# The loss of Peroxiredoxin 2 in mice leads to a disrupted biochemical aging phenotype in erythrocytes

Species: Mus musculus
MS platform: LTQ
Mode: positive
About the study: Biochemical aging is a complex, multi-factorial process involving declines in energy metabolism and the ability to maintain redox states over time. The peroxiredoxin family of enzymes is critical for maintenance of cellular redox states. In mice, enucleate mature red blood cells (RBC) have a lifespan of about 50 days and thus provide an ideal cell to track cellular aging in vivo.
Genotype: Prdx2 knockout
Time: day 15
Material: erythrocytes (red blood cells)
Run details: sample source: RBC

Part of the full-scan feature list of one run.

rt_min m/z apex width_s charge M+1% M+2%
3.96 288.2 1.0e5 2 1 20 -
4.08 123.1 1.0e5 75 - - -
4.17 394.4 1.3e5 2 - - -
4.17 342.1 2.7e5 2 1 22 5
4.19 212.0 1.5e6 2 - - -
4.19 213.0 4.7e5 2 1 14 -
4.19 195.1 3.8e5 2 - - -
4.19 211.4 3.5e5 2 - - -
4.19 195.9 1.9e5 39 - - -
4.19 217.1 1.6e5 3 - - -
4.19 254.0 1.3e5 2 - - -
4.19 194.4 9.9e4 2 - - -
4.23 278.2 1.2e7 2 1 21 2
4.23 591.0 1.3e5 2 1 47 24
4.23 671.3 8.6e4 2 1 45 11
4.24 450.2 9.5e5 2 1 22 5
4.24 455.2 8.9e5 2 1 23 5
4.24 433.2 9.7e4 2 1 27 11
4.37 411.6 7.5e4 3 - - -
4.44 411.4 7.5e4 7 - - -
4.51 420.1 8.9e4 2 1 29 12
4.53 470.1 3.3e6 2 1 23 5
4.53 475.2 1.1e6 2 1 24 6
4.53 453.2 2.8e5 2 1 35 9
4.53 926.5 1.0e5 2 - - -
4.57 227.0 2.6e5 2 1 24 -
4.58 226.0 9.1e5 2 - - -
4.58 209.1 1.3e5 2 - - -
4.58 231.2 8.6e4 2 - - -
4.58 268.1 8.4e4 2 - - -
4.59 490.0 1.3e6 2 1 26 6
4.59 495.1 2.4e5 2 1 29 8
4.59 473.2 1.2e5 2 1 19 -
4.60 514.2 1.5e5 2 1 23 9
4.63 330.9 3.7e5 2 - - -
4.63 332.0 1.4e5 2 - - -
4.63 314.2 1.2e5 2 - - -
4.63 426.1 1.2e5 2 1 34 -
4.63 330.0 1.1e5 2 - - -
4.63 268.2 9.9e4 2 - - -
4.63 336.2 8.3e4 2 - - -
4.63 315.2 8.0e4 2 - - -
4.65 157.1 3.0e5 4 - - -
4.65 152.1 5.4e5 4 1 12 3
4.67 615.2 2.1e5 2 1 36 9
4.69 223.0 3.0e5 2 1 22 -
4.70 558.8 1.0e5 2 1 26 22
4.73 585.4 1.1e5 2 1 61 -
4.73 727.1 8.7e4 2 1 34 -
4.74 594.2 1.9e5 2 1 51 -
4.74 603.0 2.5e5 2 1 49 -
4.74 604.6 1.3e5 2 - - -
4.74 411.9 7.6e4 6 - - -
4.75 612.9 1.6e5 2 1 51 20
4.75 760.2 9.6e4 2 - - -
4.75 484.2 9.0e4 2 1 26 -
4.76 622.3 1.4e5 2 - - -
4.76 621.4 1.3e5 2 - - -
4.76 771.2 7.8e4 2 - - -
4.76 629.2 2.1e5 2 - - -
4.76 620.4 1.3e5 3 - - -
4.76 528.3 1.2e5 2 1 56 -
4.76 618.9 8.7e4 3 - - -
4.76 782.3 8.1e4 2 - - -
4.76 626.0 7.9e4 3 1 64 -
4.77 638.2 3.3e5 2 1 47 -
4.77 629.6 2.3e5 3 1 59 -
4.77 535.8 1.4e5 2 - - -
4.77 534.8 1.2e5 2 - - -
4.77 793.4 1.1e5 2 - - -
4.77 634.7 9.9e4 2 1 43 -
4.77 633.5 7.7e4 2 - - -
4.78 542.2 1.5e5 2 - - -
4.78 543.0 1.3e5 2 - - -
4.78 640.2 1.3e5 2 1 31 -
4.78 643.5 9.6e4 2 - - -
4.78 655.9 3.4e5 2 - - -
4.78 550.3 2.3e5 2 1 29 -
4.78 549.4 2.1e5 2 - - -
4.78 811.0 1.5e5 2 - - -
4.78 652.4 1.1e5 2 - - -
4.78 543.9 1.0e5 2 - - -
4.78 658.2 1.0e5 2 - - -
4.78 188.1 9.7e4 2 - - -
4.78 171.2 9.3e4 3 - - -
4.78 546.6 9.1e4 2 - - -
4.78 649.4 8.8e4 3 - - -
4.79 664.6 3.3e5 2 - - -
4.79 665.6 2.6e5 2 1 63 -
4.79 556.9 2.5e5 2 - - -
4.79 557.8 2.4e5 2 1 55 -
4.79 158.2 1.1e5 2 - - -
4.79 662.2 1.1e5 1 - - -
4.79 661.2 1.1e5 2 - - -
4.79 826.2 1.0e5 2 - - -
4.79 663.2 8.3e4 2 - - -
4.79 816.5 8.1e4 2 1 50 -
4.80 571.6 3.9e5 2 - - -
4.80 673.5 3.8e5 2 - - -
4.80 565.0 3.0e5 2 - - -
4.80 572.5 2.9e5 2 1 48 26
4.80 674.5 2.7e5 2 - - -
4.80 564.3 2.6e5 2 - - -
4.80 670.0 2.1e5 2 - - -
4.80 675.5 2.0e5 2 1 51 -
4.80 678.8 1.5e5 1 1 43 -
4.80 569.1 1.3e5 2 - - -
4.80 561.6 1.2e5 2 - - -
4.80 668.5 1.0e5 2 - - -
4.80 833.1 7.5e4 1 1 48 -
4.80 682.4 4.6e5 2 1 65 -
4.80 578.9 4.4e5 2 - - -
4.80 691.0 3.9e5 2 1 62 -
4.80 579.8 3.1e5 2 - - -
4.80 687.7 1.7e5 2 1 27 -
4.80 848.1 1.2e5 2 - - -
4.80 859.0 1.0e5 2 - - -
4.80 244.2 9.5e4 2 - - -
4.80 680.8 9.3e4 2 - - -
4.80 689.4 8.6e4 2 - - -
4.81 586.3 4.1e5 2 - - -
4.81 699.9 3.9e5 2 - - -
4.81 587.1 3.1e5 2 1 45 -
4.81 700.9 2.9e5 2 1 62 -
4.81 693.0 2.3e5 2 - - -
4.81 580.4 2.2e5 3 - - -
4.81 696.4 1.9e5 2 - - -
4.81 256.0 1.7e5 3 1 21 -
4.81 576.2 1.4e5 2 - - -
4.81 871.3 1.1e5 2 1 70 -
4.81 705.9 1.1e5 3 - - -
4.81 583.4 1.1e5 3 - - -
4.81 870.3 1.1e5 2 - - -
4.81 686.2 9.2e4 2 - - -
4.82 717.6 4.6e5 2 1 65 22
4.82 593.6 3.9e5 1 - - -
4.82 594.4 3.5e5 2 - - -
4.82 708.7 3.4e5 2 - - -
4.82 709.6 2.7e5 2 - - -
4.82 710.6 2.6e5 2 - - -
4.82 595.4 2.4e5 2 1 24 -
4.82 714.0 2.0e5 2 1 21 -
4.82 598.4 1.6e5 2 - - -
4.82 598.9 1.5e5 2 1 55 -
4.82 589.4 1.4e5 2 - - -
4.82 705.1 1.3e5 2 - - -
4.82 707.2 1.0e5 1 - - -
4.82 448.0 9.9e4 1 1 38 -
4.82 882.5 9.2e4 2 - - -
4.82 584.2 8.4e4 2 - - -
4.82 616.3 1.4e6 2 1 45 13
4.82 608.5 6.0e5 2 1 58 15
4.82 726.3 4.1e5 2 1 64 -
4.82 601.0 4.0e5 2 - - -
4.82 615.6 3.7e5 3 - - -
4.82 601.8 3.7e5 2 - - -
4.82 722.9 1.8e5 1 1 29 -
4.82 614.3 1.4e5 2 - - -
4.82 604.3 1.2e5 2 - - -
4.82 903.3 1.1e5 2 - - -
4.82 603.4 9.9e4 2 - - -
4.82 596.8 9.1e4 2 - - -
4.83 735.1 3.9e5 2 - - -
4.83 624.7 3.4e5 2 1 23 29
4.83 743.9 3.3e5 2 - - -
4.83 744.8 3.3e5 1 1 52 26
4.83 737.2 2.0e5 2 1 27 -
4.83 605.6 1.9e5 4 1 45 -
4.83 731.6 1.8e5 1 1 43 -
4.83 740.5 1.3e5 2 - - -
4.83 721.5 1.3e5 2 - - -
4.83 629.1 1.3e5 2 - - -
4.83 613.4 1.3e5 3 - - -
4.83 720.5 8.8e4 2 - - -
4.83 724.4 8.8e4 3 - - -
4.84 630.4 4.0e5 2 - - -
4.84 623.0 3.7e5 2 - - -
4.84 631.5 3.6e5 2 1 58 24
4.84 753.7 3.6e5 2 1 57 16
4.84 752.7 3.3e5 2 - - -
4.84 639.2 2.6e5 2 1 42 -
4.84 623.9 2.5e5 2 - - -
4.84 634.5 1.6e5 3 - - -
4.84 749.2 1.5e5 2 1 45 -
4.84 621.6 1.4e5 2 - - -
4.84 611.3 1.0e5 2 - - -
4.84 627.4 9.9e4 3 - - -
4.84 739.1 9.5e4 2 - - -
4.84 228.2 8.8e4 2 - - -
4.84 536.9 8.4e4 1 - - -
4.84 637.7 4.4e5 2 1 58 -
4.84 645.0 4.1e5 2 1 50 -
4.84 761.6 3.3e5 2 1 23 -
4.84 771.3 2.3e5 2 1 57 -
4.84 779.2 2.1e5 2 - - -
4.84 780.2 2.0e5 2 - - -
4.84 646.5 1.9e5 3 1 57 -
4.84 642.4 1.8e5 2 - - -
4.84 555.5 1.5e5 2 - - -
4.84 643.6 1.5e5 2 1 39 -
